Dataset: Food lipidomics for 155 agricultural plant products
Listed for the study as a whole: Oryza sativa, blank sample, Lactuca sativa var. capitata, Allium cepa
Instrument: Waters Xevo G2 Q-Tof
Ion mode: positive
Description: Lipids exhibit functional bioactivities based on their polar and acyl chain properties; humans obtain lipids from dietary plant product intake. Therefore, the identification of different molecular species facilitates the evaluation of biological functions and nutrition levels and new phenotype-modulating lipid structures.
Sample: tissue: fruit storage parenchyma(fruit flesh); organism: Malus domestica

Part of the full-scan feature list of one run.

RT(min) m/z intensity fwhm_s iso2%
4.99 785.584 2.7e2 2 -
5.00 760.577 7.4e2 2 -
5.00 149.024 6.6e2 11 -
5.00 716.525 4.1e2 2 -
5.00 689.493 3.4e2 8 -
5.01 854.649 4.6e2 7 -
5.01 844.685 2.6e2 2 -
5.01 714.494 3.7e2 5 -
5.01 183.150 3.5e2 2 -
5.01 151.102 2.3e2 6 -
5.01 114.093 2.2e2 4 -
5.02 688.487 6.8e2 5 -
5.02 866.580 4.6e2 4 -
5.02 428.380 4.0e2 2 -
5.02 868.628 4.0e2 4 -
5.02 917.713 2.3e2 1 -
5.02 845.582 5.7e2 5 -
5.02 833.684 4.8e2 4 -
5.02 430.368 4.6e2 4 -
5.02 861.702 3.3e2 2 -
5.02 761.575 2.9e2 7 -
5.03 669.638 3.6e2 3 -
5.03 756.529 3.4e2 9 -
5.03 836.618 2.4e2 5 -
5.03 837.683 2.3e2 4 -
5.06 724.514 6.8e2 3 -
5.06 761.526 5.6e2 4 -
5.06 188.956 4.4e2 7 -
5.06 773.523 3.7e2 7 -
5.06 632.474 3.7e2 6 -
5.08 338.270 5.5e2 7 -
5.08 111.092 4.0e2 6 -
5.08 314.281 3.5e2 5 -
5.08 726.610 3.0e2 5 -
5.08 710.522 2.6e2 6 -
5.09 625.557 6.4e2 6 -
5.09 666.603 6.1e2 4 -
5.09 794.545 3.9e2 5 -
5.09 125.104 3.5e2 7 -
5.09 780.549 3.3e2 11 -
